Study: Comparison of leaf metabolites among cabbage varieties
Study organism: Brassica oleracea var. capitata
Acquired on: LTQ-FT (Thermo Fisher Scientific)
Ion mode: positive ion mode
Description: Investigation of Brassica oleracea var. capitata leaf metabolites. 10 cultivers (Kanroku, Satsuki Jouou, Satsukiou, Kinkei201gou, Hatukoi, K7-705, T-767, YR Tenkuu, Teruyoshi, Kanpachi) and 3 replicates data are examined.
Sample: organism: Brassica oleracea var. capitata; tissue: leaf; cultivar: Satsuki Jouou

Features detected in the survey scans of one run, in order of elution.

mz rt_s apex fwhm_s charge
780.556 2624 1.2e4 23 -
376.021 2624 1.2e4 16 -
609.237 2624 1.0e4 29 -
694.452 2626 1.8e4 74 -
223.567 2626 1.2e4 19 -
932.631 2628 4.6e4 97 -
697.480 2628 1.4e4 74 -
1125.727 2628 1.1e4 20 -
783.573 2630 1.5e4 85 -
253.086 2630 1.1e4 8 -
715.453 2630 8.3e3 19 -
1104.706 2632 1.5e4 64 -
1102.743 2632 7.5e3 12 -
693.449 2634 2.8e4 280 -
327.271 2634 2.3e4 74 -
1317.751 2634 1.3e4 25 -
740.523 2636 8.0e3 10 -
709.447 2638 1.9e4 93 -
223.570 2638 1.3e4 20 -
592.502 2638 1.1e4 41 -
726.377 2638 1.0e4 27 -
1118.795 2638 8.6e3 35 -
266.236 2638 5.1e3 14 -
378.018 2640 1.2e4 20 -
381.041 2640 5.9e3 17 -
609.235 2642 7.4e3 12 -
309.997 2644 1.8e4 10 -
1218.776 2644 1.8e4 107 -
345.282 2644 1.4e4 104 -
741.470 2644 9.9e3 16 -
1124.722 2646 2.1e4 27 -
709.467 2646 1.4e4 8 -
707.449 2646 1.1e4 14 -
382.039 2646 6.5e3 17 -
539.624 2648 1.3e4 14 -
810.939 2648 1.2e4 95 -
608.268 2648 1.1e4 17 -
378.018 2648 1.1e4 10 -
541.615 2648 9.6e3 19 -
782.570 2650 2.9e4 128 -
855.502 2650 1.8e4 58 1
376.021 2650 1.5e4 14 -
753.552 2650 1.4e4 55 -
811.902 2650 1.2e4 31 -
540.603 2650 1.0e4 15 -
1123.534 2650 7.5e3 37 -
1318.755 2652 9.2e3 12 -
266.232 2654 3.7e4 39 -
463.130 2654 2.4e4 192 -
780.555 2654 1.0e4 17 -
1119.660 2654 9.7e3 14 -
1102.770 2654 8.6e3 29 -
339.345 2654 7.9e3 10 -
376.052 2654 6.1e3 17 -
810.956 2656 1.1e4 56 -
683.464 2656 9.5e3 25 -
223.567 2656 6.6e3 15 -
671.464 2658 3.0e4 278 -
1101.618 2658 1.7e4 58 -
709.496 2658 1.4e4 79 -
378.018 2658 1.0e4 23 -
540.957 2658 9.6e3 25 -
610.214 2658 6.0e3 14 -
253.086 2659 1.4e4 91 -
223.568 2659 1.4e4 12 -
1134.745 2659 1.4e4 73 -
710.470 2659 8.9e3 54 -
381.026 2659 6.6e3 33 -
469.353 2661 3.7e4 16 -
382.029 2661 2.9e4 29 -
718.547 2661 1.3e4 12 -
198.185 2661 7.3e3 23 -
381.037 2663 4.5e4 12 -
308.000 2663 3.1e4 25 -
610.306 2663 1.1e4 35 -
708.485 2663 6.9e3 14 -
754.539 2665 1.2e4 60 -
937.531 2667 1.6e4 54 -
464.130 2667 9.2e3 33 -
311.995 2667 8.8e3 31 -
613.472 2669 2.7e4 46 -
775.520 2669 2.5e4 19 -
1119.650 2669 1.7e4 81 -
1121.732 2669 1.7e4 48 -
556.172 2669 1.5e4 37 -
709.467 2669 1.4e4 19 -
726.378 2669 1.1e4 33 -
266.227 2671 6.1e3 14 -
1278.706 2673 1.4e4 41 2
1318.755 2673 1.2e4 23 -
614.460 2673 1.2e4 62 -
724.455 2673 1.1e4 31 -
954.558 2675 4.6e4 73 1
381.035 2675 4.1e4 62 1
338.342 2675 2.0e4 21 -
496.257 2675 1.9e4 46 -
717.470 2675 1.2e4 47 -
954.668 2677 1.5e4 77 -
955.649 2677 1.3e4 71 -
937.568 2677 1.0e4 25 -
378.018 2677 9.8e3 17 -
775.496 2679 2.2e4 48 -
776.524 2679 1.6e4 33 -
826.559 2679 1.3e4 21 -
655.512 2679 1.1e4 37 -
707.449 2679 1.0e4 23 -
378.048 2679 7.0e3 15 -
718.547 2681 1.5e4 27 -
609.238 2681 1.0e4 15 -
1120.661 2681 9.4e3 21 -
834.522 2683 1.6e4 23 -
1118.765 2683 1.5e4 27 -
624.423 2683 1.0e4 29 -
775.556 2683 1.0e4 48 -
810.454 2683 9.5e3 37 -
654.509 2685 2.5e4 46 -
777.543 2685 1.8e4 46 -
377.047 2685 1.3e4 35 -
757.526 2687 1.4e4 29 -
614.509 2687 9.4e3 21 -
776.499 2688 9.5e3 91 -
308.000 2690 2.7e4 12 -
249.206 2690 1.9e4 19 -
327.271 2690 1.7e4 19 -
672.467 2690 1.2e4 43 -
1139.565 2690 8.0e3 12 -
609.317 2690 6.4e3 15 -
1132.739 2692 4.2e4 294 1
469.353 2692 4.0e4 200 -
959.570 2692 2.9e4 73 1
1118.648 2692 2.2e4 263 -
223.570 2692 1.2e4 15 -
956.563 2692 1.1e4 42 -
1125.726 2692 9.1e3 25 -
613.439 2694 9.9e3 35 -
1119.768 2694 9.8e3 38 -
266.232 2696 3.5e4 25 -
480.157 2696 2.0e4 54 -
605.381 2696 1.4e4 50 -
955.672 2696 1.1e4 40 -
596.475 2698 1.2e4 27 -
975.544 2698 1.1e4 37 -
726.391 2698 9.5e3 31 -
235.165 2698 7.7e3 77 -
1279.709 2702 1.2e4 61 -
810.843 2702 9.3e3 25 -
1105.667 2702 7.9e3 13 -
381.035 2704 3.9e4 8 -
607.397 2704 2.0e4 57 -
1102.623 2704 1.2e4 61 -
379.045 2704 1.0e4 50 -
694.452 2704 9.8e3 50 -
933.636 2704 8.4e3 19 -
595.472 2706 2.6e4 94 -
695.465 2706 2.2e4 13 1
1146.753 2706 1.1e4 11 -
776.524 2706 7.9e3 19 -
389.112 2708 9.8e3 79 -
377.051 2708 5.4e3 17 -
327.271 2710 2.4e4 32 -
309.997 2712 2.5e4 77 -
826.560 2712 8.9e3 21 -
609.238 2712 7.2e3 17 -
811.441 2712 6.8e3 25 -
709.468 2715 2.0e4 15 -
1142.658 2715 1.1e4 30 -
716.584 2715 1.0e4 19 -
707.433 2717 2.0e4 269 -
1495.754 2717 1.8e4 171 -
540.593 2717 1.1e4 30 -
718.572 2717 8.7e3 21 -
725.478 2717 8.5e3 30 -
1102.779 2717 8.1e3 15 -
308.000 2719 2.9e4 27 -
266.232 2719 2.7e4 13 -
811.403 2719 2.2e4 11 -
249.206 2719 1.6e4 36 -
724.456 2719 9.4e3 50 -
1316.741 2721 1.1e4 27 -
711.487 2723 1.4e4 23 1
641.381 2723 1.2e4 56 -
624.423 2723 1.1e4 23 -
381.035 2725 3.4e4 11 1
382.029 2725 3.1e4 21 -
1125.607 2725 1.1e4 40 -
469.339 2725 6.8e3 15 -
235.165 2725 6.6e3 17 -
540.621 2727 8.4e3 45 -
308.000 2729 2.9e4 10 -
617.514 2729 1.4e4 40 -
696.468 2729 1.2e4 12 -
710.451 2729 5.6e3 21 -
266.232 2730 2.8e4 21 -
223.570 2730 1.0e4 12 -
224.186 2730 9.9e3 8 -
756.539 2730 7.9e3 62 -
959.649 2730 5.8e3 13 -
708.436 2734 9.6e3 27 -
723.459 2734 9.3e3 43 -
717.571 2736 4.9e4 71 1
631.397 2736 1.3e4 19 -
707.481 2736 1.2e4 35 -
725.438 2736 1.0e4 25 -
731.462 2736 1.0e4 15 -
235.186 2736 8.3e3 25 -
382.029 2738 3.0e4 55 -
235.165 2738 1.3e4 30 -
717.556 2738 9.3e3 14 -
716.534 2740 1.6e4 60 -
745.502 2740 9.9e3 29 -
540.927 2740 7.8e3 25 -
495.101 2740 7.6e3 13 -
236.180 2742 1.6e4 60 -
824.544 2742 1.5e4 16 -
726.471 2742 1.1e4 52 -
596.475 2742 1.1e4 25 -
834.404 2742 8.2e3 14 -
701.476 2742 7.9e3 47 -
381.035 2744 4.1e4 21 1
702.213 2744 1.5e4 14 -
1139.573 2744 1.1e4 40 1
726.345 2744 1.0e4 26 -
598.491 2746 1.1e4 24 -
1123.534 2746 1.0e4 62 -
1125.727 2746 1.0e4 16 -
757.558 2748 2.9e4 123 -
378.018 2748 1.4e4 18 -
954.645 2748 8.2e3 14 -
710.452 2748 7.8e3 10 -
308.000 2752 3.5e4 31 -
327.271 2752 2.1e4 20 -
1125.605 2752 1.3e4 29 -
708.432 2752 1.1e4 22 -
1219.779 2754 1.4e4 132 -
1100.713 2754 1.1e4 26 -
711.487 2758 1.3e4 18 -
545.943 2758 9.2e3 16 -
812.417 2758 6.8e3 14 -
266.232 2760 2.7e4 22 -
630.191 2760 9.7e3 47 -
327.271 2762 2.4e4 16 -
309.997 2762 2.4e4 31 -
726.378 2762 1.4e4 12 -
694.453 2762 1.1e4 39 -
605.381 2762 1.1e4 24 -
551.853 2764 1.5e4 24 -
741.526 2764 1.4e4 53 -
696.468 2764 1.3e4 20 -
709.510 2764 8.8e3 33 -
379.048 2764 7.0e3 27 -
1101.615 2766 1.4e4 266 -
810.939 2766 1.3e4 82 -
710.451 2766 7.6e3 41 -
756.574 2766 6.7e3 20 -
266.232 2768 2.1e4 8 -
1318.759 2768 1.3e4 75 -
724.457 2768 1.2e4 59 -
359.752 2768 1.0e4 16 -
308.000 2770 3.1e4 10 -
338.342 2770 2.3e4 33 -
539.621 2770 1.5e4 24 -
718.548 2770 9.4e3 18 -
727.488 2770 6.4e3 45 -
724.513 2770 5.2e3 12 -
1124.722 2772 2.7e4 120 -
309.997 2772 2.0e4 12 -
376.021 2772 1.7e4 35 -
1104.707 2772 1.4e4 14 -
1101.631 2772 1.2e4 16 1
378.049 2772 6.4e3 22 -
1120.648 2774 8.7e3 19 -
597.487 2776 2.6e4 319 -
1100.714 2776 1.2e4 23 -
253.085 2776 8.2e3 12 -
740.523 2777 2.7e4 117 -
359.745 2777 1.1e4 14 -
812.422 2777 1.0e4 27 -
381.035 2779 4.1e4 39 -
683.465 2779 1.4e4 109 -
727.325 2779 7.7e3 14 -
617.381 2781 1.4e4 84 -
709.497 2781 1.2e4 20 -
1125.619 2781 7.8e3 25 -
380.040 2783 1.6e4 16 -
223.571 2783 1.1e4 49 -
1102.742 2783 9.2e3 10 -
540.622 2783 7.9e3 23 -
1124.539 2785 9.5e3 43 -
327.271 2787 2.5e4 23 -
249.206 2787 1.2e4 39 -
811.879 2787 6.6e3 24 -
482.324 2789 1.7e4 12 -
609.238 2789 9.1e3 33 -
724.508 2789 5.7e3 14 -
376.022 2791 1.2e4 22 -
711.487 2791 1.2e4 59 -
607.396 2791 9.3e3 22 -
309.992 2791 7.4e3 22 -
725.477 2791 7.4e3 10 -
382.029 2793 3.0e4 14 -
309.997 2793 2.7e4 37 -
551.853 2793 1.7e4 18 -
391.284 2793 1.1e4 43 -
710.470 2793 1.1e4 16 -
709.510 2795 6.9e3 35 -
1134.746 2797 1.3e4 96 -
1102.617 2797 1.2e4 124 -
545.944 2797 1.1e4 18 -
633.373 2797 6.9e3 14 -
732.481 2799 9.6e3 23 -
741.432 2799 8.0e3 22 -
327.271 2801 2.3e4 10 -
811.902 2801 9.5e3 27 -
551.853 2803 2.6e4 29 -
338.341 2803 1.8e4 37 -
539.625 2803 1.6e4 23 -
253.086 2803 1.2e4 20 -
1316.741 2803 1.1e4 25 -
235.165 2803 9.7e3 37 -
378.049 2803 9.7e3 29 -
727.326 2803 8.5e3 18 -
810.454 2803 7.3e3 18 -
696.468 2807 1.1e4 20 -
381.035 2809 4.3e4 45 -
555.175 2809 2.5e4 105 -
1101.633 2809 1.2e4 29 -
540.927 2809 7.4e3 18 -
377.050 2809 6.2e3 18 -
382.029 2811 2.7e4 12 -
741.470 2811 1.1e4 96 -
1022.770 2811 9.4e3 14 -
237.187 2811 7.8e3 24 -
726.524 2811 7.0e3 12 -
236.187 2811 6.6e3 12 -
1139.732 2811 5.5e3 18 -
1318.759 2813 1.5e4 31 -
325.321 2813 8.4e3 14 -
1118.764 2815 1.0e4 57 -
741.526 2815 1.0e4 16 -
397.383 2815 9.3e3 20 -
308.000 2817 3.2e4 37 -
266.232 2819 2.4e4 20 -
309.997 2819 2.4e4 37 -
1101.764 2819 9.5e3 54 -
376.021 2821 1.2e4 47 -
641.382 2821 1.0e4 45 -
726.538 2821 7.4e3 24 -
850.546 2821 7.4e3 12 -
610.211 2821 6.6e3 24 -
345.282 2822 1.5e4 31 -
249.206 2822 1.3e4 49 -
710.451 2822 6.2e3 18 -
758.496 2824 1.3e4 41 -
1084.689 2824 1.1e4 19 -
776.234 2824 7.7e3 24 -
554.156 2824 6.3e3 75 -
235.165 2826 1.3e4 21 -
1121.733 2826 1.1e4 64 -
237.187 2826 7.2e3 14 -
327.272 2828 2.3e4 12 -
709.497 2828 1.0e4 65 -
391.284 2828 7.4e3 10 -
1065.639 2830 1.4e4 14 -
1020.753 2830 1.3e4 14 -
727.328 2830 1.1e4 16 -
1118.790 2830 6.9e3 12 -
811.402 2832 2.0e4 61 -
311.994 2832 1.1e4 25 -
1139.696 2832 1.1e4 31 -
611.262 2832 9.6e3 21 -
727.456 2832 8.5e3 18 -
694.452 2834 1.3e4 33 -
725.474 2834 1.1e4 83 -
710.471 2834 8.9e3 46 -
640.285 2834 8.2e3 23 -
551.327 2834 7.8e3 16 -
727.510 2836 3.2e4 139 -
605.381 2836 1.2e4 44 -
1140.579 2836 1.0e4 81 -
707.450 2836 9.4e3 16 -
382.029 2838 3.1e4 18 -
622.408 2838 9.3e3 16 -
715.454 2840 2.5e4 122 -
539.621 2840 1.5e4 31 -
812.418 2840 9.6e3 21 -
266.232 2842 2.6e4 13 -
338.341 2842 1.2e4 25 -
556.182 2842 5.9e3 23 -
382.029 2844 3.1e4 15 -
308.001 2844 3.0e4 8 -
697.480 2844 1.4e4 21 -
551.853 2846 1.8e4 65 -
709.511 2846 7.2e3 8 -
1124.721 2848 2.6e4 51 -
309.997 2848 2.4e4 15 -
376.022 2848 1.6e4 13 -
235.185 2848 1.2e4 115 -
1125.611 2848 1.2e4 43 -
726.377 2848 1.2e4 17 -
1102.636 2848 9.4e3 13 -
